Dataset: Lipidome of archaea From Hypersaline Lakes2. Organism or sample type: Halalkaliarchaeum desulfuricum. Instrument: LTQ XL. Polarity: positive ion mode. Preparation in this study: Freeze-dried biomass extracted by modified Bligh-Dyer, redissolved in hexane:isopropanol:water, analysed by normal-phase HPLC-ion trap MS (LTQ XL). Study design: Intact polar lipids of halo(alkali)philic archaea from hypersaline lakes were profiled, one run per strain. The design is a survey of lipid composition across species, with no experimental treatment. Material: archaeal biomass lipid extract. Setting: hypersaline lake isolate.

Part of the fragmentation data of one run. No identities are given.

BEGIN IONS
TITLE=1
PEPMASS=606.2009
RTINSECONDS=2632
133.137 74
177.144 83
221.189 117
238.877 20
239.999 30
243.300 60
265.264 63
273.849 129
283.260 32
309.303 38
317.834 40
339.333 82
353.333 27
355.031 114
355.966 39
376.797 108
383.372 67
397.309 21
398.765 69
420.812 26
427.327 24
437.126 37
445.408 25
459.157 52
472.402 218
480.980 999
482.003 25
552.715 35
562.016 53
562.787 29
563.845 24
584.162 93
585.265 38
591.490 57
END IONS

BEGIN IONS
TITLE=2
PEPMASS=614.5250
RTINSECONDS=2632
177.131 31
207.933 22
221.250 51
229.770 55
251.873 64
309.266 22
354.841 34
376.966 63
377.939 22
398.951 40
399.958 27
421.056 38
472.219 27
472.946 25
481.130 446
482.127 59
562.189 78
563.164 26
584.213 41
597.620 46
598.617 27
606.181 999
607.124 149
END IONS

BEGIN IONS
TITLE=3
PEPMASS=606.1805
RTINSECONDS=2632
177.211 122
199.119 33
207.942 86
221.199 128
243.204 58
250.843 24
251.780 142
265.168 40
272.913 23
273.751 42
309.377 43
317.755 36
332.825 34
353.200 43
354.894 104
355.882 21
376.779 108
383.261 56
398.892 65
420.169 33
427.238 31
436.866 29
445.527 35
458.706 49
472.504 227
481.032 999
550.703 21
562.090 87
562.838 43
584.156 57
591.392 29
END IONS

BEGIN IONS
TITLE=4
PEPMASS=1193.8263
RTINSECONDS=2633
309.367 282
339.358 777
353.332 999
383.179 603
397.469 286
439.047 250
441.543 577
469.511 329
485.546 540
529.214 715
559.253 323
573.432 553
617.364 735
661.431 818
662.327 294
705.534 479
719.829 278
779.602 696
793.650 300
797.758 426
823.375 268
837.563 342
841.640 240
867.484 335
881.468 243
929.575 324
943.680 492
973.840 244
1017.675 289
1061.892 260
1088.444 279
1107.062 269
1149.786 472
1150.905 615
1176.403 286
1191.255 337
END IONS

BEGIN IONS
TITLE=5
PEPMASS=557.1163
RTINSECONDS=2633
133.158 117
177.066 123
199.243 137
221.129 210
243.271 71
264.708 44
265.325 93
273.797 269
283.226 29
285.233 120
305.841 106
309.242 72
327.874 362
329.228 161
330.118 43
349.742 136
350.416 82
353.182 68
371.712 192
372.789 50
391.425 70
393.821 50
397.832 29
415.117 25
417.111 31
450.333 267
451.047 153
458.961 999
459.954 63
461.218 28
504.151 41
513.078 175
534.931 145
545.949 26
547.517 100
548.453 47
END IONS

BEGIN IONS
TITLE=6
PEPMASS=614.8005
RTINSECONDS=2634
133.162 29
177.161 33
221.258 41
251.821 49
265.251 31
273.790 51
354.755 31
355.771 30
377.034 50
378.007 25
398.908 41
420.849 31
442.770 21
464.961 27
472.163 37
473.088 24
480.932 242
481.585 141
562.157 43
563.174 32
584.215 41
585.070 26
597.664 36
598.594 24
606.182 999
607.153 154
END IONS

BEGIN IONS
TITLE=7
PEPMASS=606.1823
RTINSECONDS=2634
177.173 97
199.213 61
221.213 135
229.855 180
243.262 75
252.295 26
265.268 85
273.795 91
294.953 51
295.720 97
309.316 26
317.826 28
339.231 46
353.274 35
354.707 90
361.862 31
376.854 81
383.280 59
397.249 32
398.654 49
420.875 68
436.912 46
472.247 157
472.899 76
481.024 999
481.817 48
520.413 25
540.329 24
562.151 100
564.540 24
584.047 100
584.691 37
591.464 34
END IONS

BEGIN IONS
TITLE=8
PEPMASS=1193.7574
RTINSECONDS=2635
265.314 405
309.381 543
339.364 475
353.377 517
383.265 316
397.414 599
485.444 364
487.450 267
529.455 939
531.609 326
559.324 235
559.992 187
573.353 293
617.178 561
619.460 189
661.283 724
661.902 227
690.551 201
705.562 999
749.403 260
753.715 378
780.540 196
793.861 342
823.477 663
837.474 324
855.380 284
943.675 555
944.751 310
973.916 188
1017.923 340
1043.454 192
1061.788 251
1105.888 439
1149.623 443
1173.649 200
1174.661 201
END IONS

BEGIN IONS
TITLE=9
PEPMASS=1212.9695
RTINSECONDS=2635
265.231 33
309.356 45
339.160 28
353.255 39
383.315 32
397.403 41
441.296 43
485.255 42
529.302 34
573.466 34
617.460 33
661.505 25
705.432 32
749.561 25
793.625 26
943.476 41
999.648 22
1150.903 25
1193.771 999
1194.844 611
1195.851 346
1196.862 131
END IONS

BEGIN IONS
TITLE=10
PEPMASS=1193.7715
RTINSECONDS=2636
293.283 281
309.292 783
339.260 472
353.230 999
383.457 496
397.223 465
441.406 937
443.450 321
485.315 948
513.513 232
515.622 258
529.336 887
557.245 356
559.353 349
573.444 909
617.490 528
647.514 328
661.599 694
691.394 367
705.486 647
749.361 820
821.934 355
823.446 318
837.530 376
867.669 481
881.465 315
929.778 382
943.540 770
944.361 313
1017.439 288
1061.775 295
1105.729 838
1107.048 448
1149.785 550
1150.716 408
1175.766 416
END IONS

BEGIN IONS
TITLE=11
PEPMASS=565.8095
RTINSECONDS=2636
229.841 24
235.243 31
251.851 33
310.325 39
317.777 25
327.693 57
349.987 43
371.930 39
394.219 28
415.672 24
431.119 29
459.104 221
459.966 22
513.008 30
534.943 29
545.373 22
546.152 38
547.269 90
548.534 91
556.924 999
557.614 599
558.531 37
563.558 49
END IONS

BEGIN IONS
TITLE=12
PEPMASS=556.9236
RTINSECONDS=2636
133.161 115
199.210 126
207.762 220
221.136 146
221.914 34
241.211 30
251.826 205
265.199 65
273.714 165
283.334 30
285.347 96
286.289 34
295.720 79
305.725 157
309.343 68
327.787 295
329.347 158
330.217 43
349.685 281
353.128 98
371.911 238
372.978 37
391.426 52
437.070 65
438.092 33
450.325 273
451.226 99
452.519 35
458.855 999
460.453 32
491.030 34
513.175 176
535.055 188
535.800 37
547.331 118
548.310 41
END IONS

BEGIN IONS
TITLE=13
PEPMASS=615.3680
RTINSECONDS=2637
177.184 21
221.225 27
229.814 32
295.859 34
376.836 26
481.133 229
481.986 22
562.260 26
584.242 28
606.157 999
607.172 160
END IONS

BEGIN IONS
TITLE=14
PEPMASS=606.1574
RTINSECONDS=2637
177.186 81
207.853 65
221.125 99
239.297 24
243.155 32
251.791 178
265.216 64
273.725 96
295.853 90
309.251 26
317.787 38
353.205 33
354.988 97
376.961 123
383.158 51
384.318 26
398.687 73
399.330 25
420.888 47
428.804 26
437.006 73
450.527 23
459.118 40
472.340 178
473.032 38
481.035 999
481.967 38
520.499 24
559.381 25
562.014 156
563.274 26
564.516 73
583.914 62
584.681 44
591.458 28
597.579 23
END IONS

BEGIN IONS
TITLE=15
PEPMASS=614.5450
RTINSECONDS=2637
221.273 51
229.775 59
265.296 32
273.749 76
309.296 26
317.876 28
354.750 25
377.029 72
383.296 33
398.703 40
399.492 31
420.725 36
472.372 39
473.168 21
480.955 331
481.557 212
562.260 70
584.201 63
597.707 35
606.151 999
607.137 117
END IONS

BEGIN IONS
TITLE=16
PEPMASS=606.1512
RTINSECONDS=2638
133.174 102
177.172 133
199.189 62
199.881 38
221.236 152
228.810 33
229.905 180
243.179 102
265.221 63
273.887 156
309.273 41
317.969 73
332.788 43
339.329 97
353.178 46
354.789 110
376.982 157
381.159 24
384.432 34
397.444 58
398.840 120
437.225 51
450.673 37
459.023 29
472.461 274
480.823 999
481.437 276
482.039 38
508.723 33
515.509 31
520.429 38
561.987 108
564.401 37
584.156 241
591.345 82
597.223 26
END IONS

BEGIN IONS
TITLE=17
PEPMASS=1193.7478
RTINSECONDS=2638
265.196 304
309.310 678
351.430 220
353.424 363
381.308 327
383.406 498
397.325 477
441.323 999
467.339 427
470.708 269
485.426 375
529.467 441
573.394 520
601.554 759
603.212 444
617.635 393
635.547 256
645.766 358
661.432 622
691.675 409
710.512 256
735.589 317
749.482 579
779.828 517
793.529 225
821.559 267
867.571 355
885.723 342
911.562 345
943.545 482
955.768 363
1062.807 223
1087.604 431
1105.639 759
1149.873 696
1190.695 657
END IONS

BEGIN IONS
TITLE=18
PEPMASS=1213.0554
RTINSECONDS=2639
265.241 27
309.211 36
339.384 20
353.222 43
383.276 37
397.242 33
441.315 24
485.294 33
529.401 49
573.469 40
617.579 29
661.450 29
943.593 31
1105.718 24
1149.691 25
1193.840 999
1194.844 606
1195.794 345
1196.857 78
END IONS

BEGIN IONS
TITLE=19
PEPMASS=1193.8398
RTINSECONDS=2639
265.083 311
309.372 317
310.778 191
327.368 337
337.197 246
339.378 452
353.372 862
355.269 268
383.212 288
397.347 602
441.376 361
485.450 334
513.498 195
529.332 405
531.339 310
573.555 300
575.595 152
603.563 219
617.465 377
648.188 181
661.565 256
705.336 685
735.405 213
749.513 255
779.464 237
823.578 236
837.499 210
881.517 204
885.411 263
911.476 152
926.639 165
929.717 167
943.730 999
1105.656 235
1106.861 392
1149.968 500
END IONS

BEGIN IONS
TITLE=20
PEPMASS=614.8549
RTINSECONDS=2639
177.181 39
221.202 43
251.792 62
265.131 23
295.822 78
317.895 37
355.053 44
376.760 50
398.931 81
421.028 39
443.051 21
472.531 46
481.081 466
482.014 55
553.020 22
562.015 36
562.739 45
584.302 52
591.461 23
596.842 22
597.664 45
605.951 999
606.752 521
END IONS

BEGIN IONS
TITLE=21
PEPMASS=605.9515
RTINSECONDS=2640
133.130 109
177.136 119
207.805 76
221.196 88
243.159 57
252.278 25
265.133 31
273.738 108
295.735 133
309.329 61
318.340 24
339.315 63
353.360 49
355.405 27
376.931 171
383.226 60
384.454 29
397.466 24
398.761 53
436.853 37
442.756 48
459.043 38
462.498 27
472.361 229
480.825 999
481.475 367
489.552 25
530.427 25
559.827 27
562.107 261
563.178 41
564.447 39
584.118 85
584.894 32
591.616 30
597.653 30
END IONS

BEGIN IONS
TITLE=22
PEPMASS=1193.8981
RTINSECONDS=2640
265.309 266
309.306 280
339.405 305
353.391 454
384.386 277
397.335 404
427.281 536
441.305 506
485.384 690
487.515 246
503.395 261
515.683 260
573.604 394
617.231 724
705.529 539
709.691 459
793.531 291
823.960 372
840.660 263
842.931 608
855.570 315
885.803 499
930.370 253
943.625 999
944.714 407
955.158 295
974.635 282
1000.053 240
1062.431 295
1088.835 327
1105.784 446
1106.710 384
1121.530 275
1149.808 559
1150.563 247
1151.183 411
END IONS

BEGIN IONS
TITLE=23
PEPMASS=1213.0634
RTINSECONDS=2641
265.223 32
309.333 44
339.229 41
353.238 45
383.243 44
397.290 28
441.252 30
485.353 37
529.457 32
573.465 35
617.360 34
661.382 30
705.538 21
749.467 22
793.577 23
943.577 30
1105.806 22
1149.790 30
1193.728 999
1194.800 569
1195.800 260
1196.967 73
END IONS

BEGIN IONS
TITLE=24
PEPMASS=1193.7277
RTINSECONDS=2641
309.217 424
339.320 476
353.336 599
383.469 774
384.349 297
397.396 599
441.317 633
485.397 963
529.396 685
531.503 308
559.455 601
573.375 999
575.548 510
617.482 737
647.466 339
661.287 620
691.646 326
705.607 457
735.473 299
750.406 393
779.457 308
793.753 492
797.640 750
841.192 362
867.405 456
929.754 416
943.651 904
944.664 317
973.813 392
999.412 296
1018.739 310
1061.632 479
1087.995 310
1105.832 415
1149.794 979
1150.883 776
END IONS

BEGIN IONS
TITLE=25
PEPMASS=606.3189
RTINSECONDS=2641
177.165 102
221.172 129
229.773 200
243.270 88
249.262 63
251.781 186
265.159 70
277.169 91
309.187 49
317.669 41
354.903 89
376.948 146
378.353 63
383.419 63
398.875 81
459.064 48
472.510 148
473.140 109
475.131 67
481.068 999
481.950 119
531.238 56
546.530 86
547.533 68
559.312 46
561.781 116
562.741 95
584.228 111
585.194 41
586.635 91
587.532 62
589.562 85
591.456 50
595.517 98
597.809 56
604.403 70
END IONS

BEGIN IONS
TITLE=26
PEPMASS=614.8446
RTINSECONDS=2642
133.141 30
177.180 39
207.780 28
221.147 45
229.766 55
251.851 44
265.183 23
273.820 100
295.811 86
317.688 23
354.974 62
376.739 41
383.346 47
398.986 77
421.058 68
442.822 23
464.747 23
472.562 41
481.093 435
482.030 60
552.981 26
561.977 35
562.716 48
584.249 52
585.305 22
597.354 40
598.223 38
605.105 22
606.028 999
606.674 520
607.564 22
608.479 23
END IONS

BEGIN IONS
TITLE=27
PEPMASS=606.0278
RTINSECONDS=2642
133.086 62
199.220 39
221.083 114
228.798 22
243.168 22
265.325 38
273.836 121
282.264 29
309.298 28
333.207 21
339.420 72
353.236 37
354.847 88
376.822 92
377.453 52
383.413 56
398.755 73
399.456 30
445.505 22
459.235 41
472.519 233
480.974 999
482.028 57
486.991 23
520.602 22
561.985 79
562.794 24
564.339 42
584.115 119
591.312 43
END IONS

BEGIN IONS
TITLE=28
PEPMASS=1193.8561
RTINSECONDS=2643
309.350 757
353.079 340
383.140 412
397.330 435
398.392 399
425.364 358
441.236 535
443.359 252
485.408 268
515.536 450
529.280 988
559.158 442
560.581 233
573.429 756
617.644 475
661.480 550
691.519 260
705.518 493
733.595 355
749.538 453
751.785 329
753.628 289
793.013 259
821.740 243
824.320 287
855.608 321
865.597 487
881.450 333
929.708 432
943.702 526
944.491 340
1062.015 411
1105.677 999
1132.949 316
1149.705 425
1191.656 285
END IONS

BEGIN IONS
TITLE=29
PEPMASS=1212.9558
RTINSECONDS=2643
265.260 27
309.247 42
339.333 42
353.350 43
383.194 34
397.362 32
441.379 29
485.296 41
529.374 30
573.378 46
617.484 34
661.559 39
705.600 30
749.531 26
793.501 25
943.696 33
1149.823 24
1193.820 999
1194.816 514
1195.796 210
1196.801 58
END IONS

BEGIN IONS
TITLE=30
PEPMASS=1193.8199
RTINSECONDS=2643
265.290 388
267.249 215
293.187 324
307.366 245
309.321 731
337.345 220
339.340 402
353.359 359
383.221 370
397.165 265
441.292 307
469.354 233
485.386 503
487.464 305
529.337 398
573.385 558
603.442 284
617.389 382
661.425 291
691.817 214
705.342 314
735.463 221
749.533 308
793.627 205
837.797 190
943.677 679
944.728 190
973.591 242
1000.591 294
1017.860 289
1061.797 178
1105.772 597
1106.684 301
1149.896 744
1150.994 622
1173.243 999
END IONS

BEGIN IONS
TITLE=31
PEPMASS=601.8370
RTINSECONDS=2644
177.214 25
221.228 25
229.939 26
273.706 41
313.377 25
319.971 23
341.984 55
357.294 31
363.796 43
385.916 49
406.343 120
472.152 23
481.076 229
482.064 36
512.149 30
539.745 25
549.194 60
550.350 20
571.567 44
582.775 46
583.526 46
584.647 95
585.559 38
591.127 85
592.962 999
593.615 613
599.621 36
END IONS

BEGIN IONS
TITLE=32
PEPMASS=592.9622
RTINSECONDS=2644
177.179 154
199.178 87
207.792 95
221.202 251
243.183 43
251.728 121
265.232 67
267.171 30
274.303 48
282.327 43
295.710 114
309.263 83
313.321 102
314.308 42
319.825 100
339.652 31
342.003 237
353.345 88
357.272 70
363.807 174
386.051 125
397.309 30
436.830 47
459.150 49
472.489 245
481.032 999
482.057 52
489.423 44
547.168 61
549.223 223
564.517 57
571.019 98
571.738 42
577.432 41
582.871 102
584.630 29
END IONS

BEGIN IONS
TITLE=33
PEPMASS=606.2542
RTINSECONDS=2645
133.035 99
175.108 32
177.136 121
207.804 107
221.197 161
239.279 32
252.319 33
265.183 121
277.283 35
283.297 26
287.192 38
295.709 130
332.810 73
333.693 31
353.341 42
354.854 122
361.742 63
376.995 162
397.413 30
398.842 137
437.213 58
445.519 49
464.087 34
471.026 28
472.506 304
480.804 999
481.520 382
485.663 35
540.352 50
550.549 24
559.498 23
562.082 94
564.501 39
573.504 25
584.153 182
591.446 53
END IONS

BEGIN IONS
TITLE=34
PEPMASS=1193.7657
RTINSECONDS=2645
309.243 508
339.280 334
351.345 193
353.224 499
355.330 172
381.389 314
383.207 482
397.233 511
398.380 163
469.349 223
485.497 412
513.127 202
529.478 249
559.391 168
573.473 292
617.410 330
619.492 187
661.418 152
705.637 383
706.551 175
707.579 156
735.621 163
749.365 173
779.743 485
797.724 162
837.348 180
881.378 189
943.794 999
1017.855 283
1061.243 165
1061.905 170
1087.683 162
1105.918 447
1149.971 200
1150.825 246
1173.998 152
END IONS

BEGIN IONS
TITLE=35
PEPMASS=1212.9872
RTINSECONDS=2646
265.293 37
309.226 42
339.352 30
353.179 53
397.211 40
441.297 41
485.289 40
529.441 37
573.471 37
617.469 40
661.565 35
749.476 22
793.518 23
943.660 32
944.629 24
1149.688 23
1150.746 21
1193.266 132
1193.866 999
1194.811 662
1195.773 315
1196.855 76
END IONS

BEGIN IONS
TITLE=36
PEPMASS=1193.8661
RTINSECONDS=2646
267.239 255
309.308 781
337.351 235
353.321 504
383.428 242
397.381 779
441.385 463
485.417 889
513.680 280
515.146 323
529.361 999
559.358 360
573.547 549
575.474 378
617.422 660
619.495 214
647.490 343
661.517 327
705.324 294
706.298 369
749.586 437
793.648 521
823.733 270
837.454 409
929.619 362
943.683 959
944.805 428
973.792 199
999.602 233
1017.592 228
1043.587 240
1044.326 214
1088.315 199
1105.675 683
1149.670 836
1150.852 384
END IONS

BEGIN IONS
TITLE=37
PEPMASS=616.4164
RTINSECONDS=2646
377.066 20
481.150 116
606.207 999
607.189 197
608.249 21
END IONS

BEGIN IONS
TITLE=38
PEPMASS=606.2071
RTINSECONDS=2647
133.112 83
177.200 123
221.228 181
223.262 21
229.812 163
243.120 76
252.195 37
265.315 78
273.797 169
282.329 22
295.286 34
296.020 93
309.322 35
339.338 68
353.204 43
354.797 96
376.776 76
383.324 58
384.350 23
398.651 89
420.823 41
436.731 27
442.810 23
459.187 25
472.221 178
473.016 87
481.065 999
482.035 128
539.993 25
559.282 24
562.006 108
562.994 61
584.099 120
584.954 21
591.601 38
592.714 21
END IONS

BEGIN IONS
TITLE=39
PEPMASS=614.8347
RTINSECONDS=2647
177.206 38
221.056 34
229.820 51
251.872 64
265.112 30
295.719 42
309.221 21
317.667 20
354.890 33
376.823 38
383.463 34
398.953 56
420.678 30
481.078 414
482.084 77
561.889 44
562.647 38
584.241 60
585.151 22
597.308 41
598.283 40
605.912 999
606.773 518
END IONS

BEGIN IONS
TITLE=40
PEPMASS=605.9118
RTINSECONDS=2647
175.227 27
186.042 23
199.244 71
265.294 81
295.705 159
309.322 46
317.801 96
332.900 30
353.326 72
354.792 132
376.918 199
383.355 108
397.424 39
398.727 102
420.655 25
428.748 24
432.448 44
436.881 41
458.943 45
462.363 26
472.147 359
473.053 118
480.841 999
481.468 386
547.388 26
550.395 25
552.779 26
553.686 21
562.039 178
562.666 65
564.555 23
575.566 22
584.111 179
584.776 49
591.530 66
597.508 48
END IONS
